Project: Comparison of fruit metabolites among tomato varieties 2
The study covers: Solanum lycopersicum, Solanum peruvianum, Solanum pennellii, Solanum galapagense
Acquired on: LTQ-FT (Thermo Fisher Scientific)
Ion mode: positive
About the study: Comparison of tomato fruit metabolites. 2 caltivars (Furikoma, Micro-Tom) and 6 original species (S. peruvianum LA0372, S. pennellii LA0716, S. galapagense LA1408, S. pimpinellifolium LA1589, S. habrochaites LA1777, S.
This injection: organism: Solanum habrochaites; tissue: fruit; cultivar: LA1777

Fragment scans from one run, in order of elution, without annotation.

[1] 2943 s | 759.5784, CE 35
[281.200,29] / [282.034,16] / [341.271,8] / [341.906,11] / [429.005,7] /
[478.356,12] / [479.363,12] / [494.290,7] / [497.588,36] / [500.525,9] /
[502.314,92] / [503.337,100] / [521.525,13] / [535.343,6] / [545.390,11] /
[575.308,9] / [587.150,15] / [617.724,12] / [618.676,20] / [631.237,10] /
[713.364,53] / [725.123,15] / [734.782,12] / [741.255,5]

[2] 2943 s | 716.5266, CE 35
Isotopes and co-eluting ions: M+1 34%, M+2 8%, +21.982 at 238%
[575.412,100]

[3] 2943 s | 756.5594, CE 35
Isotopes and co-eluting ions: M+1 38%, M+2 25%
[283.259,11] / [377.238,20] / [414.503,33] / [460.210,27] / [476.462,48] /
[478.457,83] / [494.536,11] / [496.550,30] / [499.845,26] / [500.523,100] /
[501.252,21] / [502.221,66] / [518.095,7] / [527.651,36] / [573.582,23] /
[575.503,21] / [597.506,30] / [599.404,16] / [606.670,19] / [615.458,93] /
[623.759,15] / [627.652,18] / [633.514,27] / [648.014,31] / [654.676,23] /
[658.536,7] / [659.147,31] / [710.317,29] / [711.287,56] / [720.811,71] /
[733.236,32] / [739.393,63] / [740.253,26]

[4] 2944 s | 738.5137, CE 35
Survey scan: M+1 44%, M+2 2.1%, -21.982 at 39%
[597.407,100]

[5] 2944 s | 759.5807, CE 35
[266.941,12] / [281.104,4] / [282.048,26] / [324.042,7] / [341.147,34] /
[345.225,8] / [469.049,4] / [478.462,46] / [479.309,30] / [496.337,21] /
[497.383,12] / [500.058,10] / [502.389,100] / [503.366,45] / [519.869,12] /
[535.085,9] / [548.040,20] / [553.391,5] / [576.398,17] / [587.367,3] /
[599.880,4] / [602.505,20] / [631.086,4] / [640.211,6] / [717.787,5] /
[740.249,11] / [741.128,8]

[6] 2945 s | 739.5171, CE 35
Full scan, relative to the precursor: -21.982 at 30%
[598.307,100]

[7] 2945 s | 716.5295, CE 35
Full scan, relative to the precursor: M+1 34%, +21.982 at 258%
[575.411,100]

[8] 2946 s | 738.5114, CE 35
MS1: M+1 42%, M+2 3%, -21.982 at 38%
[597.425,100]

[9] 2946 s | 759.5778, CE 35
[281.248,12] / [320.293,16] / [356.147,29] / [400.108,26] / [453.153,13] /
[455.359,42] / [460.117,12] / [478.390,13] / [479.489,14] / [489.976,12] /
[496.217,62] / [497.432,76] / [502.325,100] / [503.531,90] / [520.100,10] /
[533.250,13] / [575.261,7] / [576.663,9] / [594.883,6] / [597.636,11] /
[598.560,18] / [599.438,16] / [639.253,67] / [661.452,5] / [671.653,7] /
[695.096,16] / [703.055,12] / [712.997,13] / [742.035,23] / [744.409,27]

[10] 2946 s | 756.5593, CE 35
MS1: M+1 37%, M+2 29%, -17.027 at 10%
[261.238,13] / [330.174,15] / [358.928,13] / [359.683,12] / [421.287,12] /
[449.254,9] / [471.216,12] / [477.978,20] / [478.660,35] / [496.380,100] /
[499.488,48] / [500.492,81] / [502.424,39] / [503.209,7] / [517.464,13] /
[520.682,12] / [548.365,12] / [563.044,10] / [573.784,45] / [575.588,44] /
[594.238,57] / [597.279,17] / [613.367,40] / [615.135,40] / [616.998,19] /
[628.258,29] / [658.559,46] / [671.285,10] / [711.298,12] / [713.285,23] /
[729.581,41] / [734.268,28] / [734.908,25] / [736.492,9] / [738.380,30]

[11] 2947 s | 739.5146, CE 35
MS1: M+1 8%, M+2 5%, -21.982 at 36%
[597.640,26] / [598.469,100]

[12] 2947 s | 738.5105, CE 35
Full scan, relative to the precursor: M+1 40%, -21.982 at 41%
[597.385,100]

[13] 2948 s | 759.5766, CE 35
[236.136,6] / [281.209,25] / [282.165,20] / [289.958,4] / [317.275,13] /
[337.061,5] / [341.108,8] / [414.905,4] / [423.241,3] / [424.412,9] /
[446.411,3] / [455.314,15] / [471.315,12] / [471.961,5] / [473.214,9] /
[478.379,12] / [479.398,3] / [496.492,100] / [497.431,74] / [499.537,11] /
[502.403,50] / [503.570,23] / [505.466,3] / [520.258,5] / [535.283,7] /
[575.468,7] / [597.291,11] / [598.992,22] / [599.634,26] / [661.555,2] /
[700.948,8] / [740.819,22]

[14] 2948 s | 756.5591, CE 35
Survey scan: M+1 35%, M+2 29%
[213.080,10] / [283.015,10] / [382.350,8] / [411.256,10] / [414.041,3] /
[417.041,5] / [419.087,16] / [465.883,3] / [476.354,3] / [478.575,16] /
[496.112,23] / [500.251,81] / [502.387,25] / [560.662,12] / [571.843,6] /
[573.510,10] / [575.259,17] / [593.839,15] / [615.393,100] / [658.552,16] /
[672.508,5] / [710.246,8] / [711.504,14] / [712.300,11] / [716.263,3] /
[734.426,10] / [738.477,4] / [739.167,6]

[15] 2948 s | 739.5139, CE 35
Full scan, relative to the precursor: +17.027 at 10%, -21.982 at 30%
[597.538,19] / [598.442,100]

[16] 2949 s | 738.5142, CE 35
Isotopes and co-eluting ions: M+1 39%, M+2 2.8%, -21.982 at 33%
[597.433,100]

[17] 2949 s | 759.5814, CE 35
[249.897,14] / [266.980,6] / [281.198,47] / [282.069,14] / [341.015,12] /
[430.101,16] / [478.421,53] / [479.509,32] / [481.335,5] / [496.371,25] /
[497.580,12] / [499.569,15] / [502.318,66] / [503.338,100] / [504.029,13] /
[519.454,34] / [520.693,20] / [521.396,10] / [535.166,22] / [575.426,71] /
[576.363,7] / [596.646,14] / [598.870,30] / [599.613,22] / [600.449,31] /
[601.154,30] / [617.362,7] / [618.659,11] / [630.604,37] / [633.046,8] /
[661.442,12] / [697.294,7] / [700.148,21] / [734.944,46] / [738.853,11]

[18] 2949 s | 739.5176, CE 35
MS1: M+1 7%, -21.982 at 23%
[597.673,17] / [598.475,100]

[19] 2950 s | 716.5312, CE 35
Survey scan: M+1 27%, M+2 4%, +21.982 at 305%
[575.427,100]

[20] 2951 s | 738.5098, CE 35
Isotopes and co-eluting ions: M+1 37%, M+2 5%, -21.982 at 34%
[597.387,100]

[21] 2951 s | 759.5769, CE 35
[279.979,9] / [282.004,22] / [305.137,15] / [315.296,5] / [319.670,23] /
[415.245,6] / [426.157,12] / [439.219,7] / [478.351,92] / [479.360,20] /
[480.660,6] / [482.184,14] / [496.271,68] / [502.383,100] / [503.346,21] /
[504.190,32] / [520.284,11] / [521.585,18] / [576.396,8] / [598.855,10] /
[601.674,17] / [621.903,21] / [631.075,33] / [638.820,9] / [644.645,27] /
[660.930,19] / [671.521,5] / [695.673,13] / [699.668,5] / [713.398,6] /
[716.093,8] / [723.529,10] / [735.539,14] / [737.424,6] / [741.258,23] /
[741.992,28]

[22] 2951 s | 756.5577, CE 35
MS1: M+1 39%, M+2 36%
[423.237,40] / [434.994,29] / [474.349,8] / [478.482,100] / [494.436,43] /
[496.480,49] / [498.538,10] / [500.257,76] / [503.340,9] / [520.464,10] /
[533.637,10] / [561.356,12] / [573.328,5] / [575.415,20] / [576.693,7] /
[594.606,21] / [606.676,68] / [615.546,68] / [647.653,11] / [658.283,11] /
[677.317,17] / [711.224,66] / [712.372,15] / [723.534,8] / [738.097,13] /
[740.151,42]

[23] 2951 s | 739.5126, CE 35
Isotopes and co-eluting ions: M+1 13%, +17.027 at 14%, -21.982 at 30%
[597.477,14] / [598.412,100]

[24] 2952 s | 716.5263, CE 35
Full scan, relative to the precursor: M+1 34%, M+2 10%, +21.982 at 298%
[575.414,100]

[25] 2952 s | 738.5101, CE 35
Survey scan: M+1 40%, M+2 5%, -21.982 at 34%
[597.420,100]

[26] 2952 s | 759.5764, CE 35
[250.106,23] / [263.256,17] / [335.336,16] / [356.368,14] / [420.480,11] /
[428.192,7] / [444.528,14] / [477.386,8] / [478.514,93] / [479.432,29] /
[481.095,19] / [496.377,55] / [497.102,42] / [498.063,16] / [502.328,87] /
[503.427,100] / [513.483,4] / [521.426,12] / [537.958,16] / [553.797,23] /
[573.351,6] / [576.223,10] / [577.451,10] / [597.519,28] / [599.479,58] /
[600.346,33] / [625.358,19] / [639.308,44] / [649.916,7] / [660.857,13] /
[701.354,17] / [738.283,27] / [741.142,45] / [742.520,17]

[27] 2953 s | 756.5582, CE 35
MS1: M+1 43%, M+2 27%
[258.033,9] / [335.185,6] / [387.391,7] / [392.404,28] / [476.414,12] /
[478.291,36] / [493.797,3] / [496.234,22] / [500.339,100] / [502.380,24] /
[506.460,13] / [517.587,5] / [520.457,3] / [562.712,5] / [573.473,11] /
[575.097,6] / [592.472,7] / [594.881,9] / [595.876,9] / [597.079,4] /
[600.232,3] / [615.465,29] / [628.419,7] / [650.772,23] / [658.779,14] /
[689.477,11] / [697.510,7] / [700.723,20] / [713.060,18] / [715.774,10] /
[721.099,12] / [735.092,22] / [739.474,13] / [740.705,6]

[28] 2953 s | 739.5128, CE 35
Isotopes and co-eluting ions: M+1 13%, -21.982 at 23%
[598.338,100]

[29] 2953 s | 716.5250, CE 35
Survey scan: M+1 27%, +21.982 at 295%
[575.418,100]

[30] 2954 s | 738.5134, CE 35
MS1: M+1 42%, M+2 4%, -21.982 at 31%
[597.405,100]

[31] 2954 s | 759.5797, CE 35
[263.099,10] / [281.122,63] / [282.150,8] / [325.312,10] / [455.528,23] /
[478.465,100] / [479.437,36] / [480.141,11] / [495.274,6] / [496.313,59] /
[497.521,30] / [499.332,11] / [502.514,26] / [503.586,31] / [504.394,22] /
[511.193,28] / [520.159,10] / [521.369,8] / [574.839,23] / [575.443,17] /
[576.766,9] / [597.358,16] / [598.686,28] / [608.650,55] / [613.699,16] /
[618.436,21] / [621.357,14] / [636.975,20] / [640.312,12] / [666.404,20] /
[678.790,21] / [687.294,10] / [699.317,20] / [738.274,8] / [740.445,31] /
[742.131,19]

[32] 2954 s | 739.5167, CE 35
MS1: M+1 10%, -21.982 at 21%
[597.611,20] / [598.425,100]

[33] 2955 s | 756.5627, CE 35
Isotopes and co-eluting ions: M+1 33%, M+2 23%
[253.964,24] / [316.902,6] / [336.363,18] / [422.398,18] / [467.085,36] /
[478.579,100] / [483.380,16] / [486.344,11] / [496.308,26] / [500.330,71] /
[503.374,49] / [562.155,12] / [573.724,24] / [575.806,15] / [582.295,9] /
[598.038,8] / [600.431,9] / [601.680,6] / [615.314,9] / [616.254,28] /
[645.443,7] / [692.450,37] / [709.981,22] / [712.900,23] / [730.825,48] /
[734.567,32]

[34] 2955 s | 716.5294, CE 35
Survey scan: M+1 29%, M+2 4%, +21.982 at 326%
[575.444,100]

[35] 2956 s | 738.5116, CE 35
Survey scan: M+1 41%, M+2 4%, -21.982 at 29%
[597.435,100]

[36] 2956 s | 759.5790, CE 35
[266.186,38] / [281.044,57] / [281.893,6] / [328.017,14] / [341.264,20] /
[342.294,13] / [356.217,14] / [405.260,22] / [416.421,4] / [422.314,11] /
[430.014,14] / [443.091,11] / [451.370,12] / [478.809,16] / [479.712,11] /
[491.332,7] / [496.248,64] / [497.337,41] / [502.474,100] / [503.553,86] /
[515.345,10] / [518.558,17] / [534.406,15] / [553.123,11] / [577.399,9] /
[598.003,19] / [598.609,19] / [599.754,21] / [640.029,25] / [682.172,15] /
[712.780,11] / [718.087,20] / [731.435,19] / [742.046,76]

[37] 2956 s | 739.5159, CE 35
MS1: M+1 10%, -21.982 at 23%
[597.772,22] / [598.446,100]

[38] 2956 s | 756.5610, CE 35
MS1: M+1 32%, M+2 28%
[249.210,15] / [364.416,13] / [396.402,14] / [412.363,33] / [427.401,13] /
[437.419,13] / [476.405,14] / [478.514,100] / [488.354,12] / [494.556,16] /
[496.477,76] / [500.448,86] / [502.287,16] / [503.486,15] / [504.276,15] /
[511.383,5] / [520.296,13] / [557.230,7] / [573.650,3] / [574.918,14] /
[575.613,8] / [592.373,13] / [600.463,4] / [615.269,34] / [617.613,10] /
[622.459,10] / [658.157,8] / [682.364,7] / [687.182,8] / [697.453,15] /
[702.302,25] / [711.618,16] / [712.427,7] / [713.231,9] / [737.876,4] /
[739.182,9]

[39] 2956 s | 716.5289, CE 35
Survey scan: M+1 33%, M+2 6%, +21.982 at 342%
[575.417,100]

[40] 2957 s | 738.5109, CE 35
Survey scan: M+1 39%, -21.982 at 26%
[597.415,100]
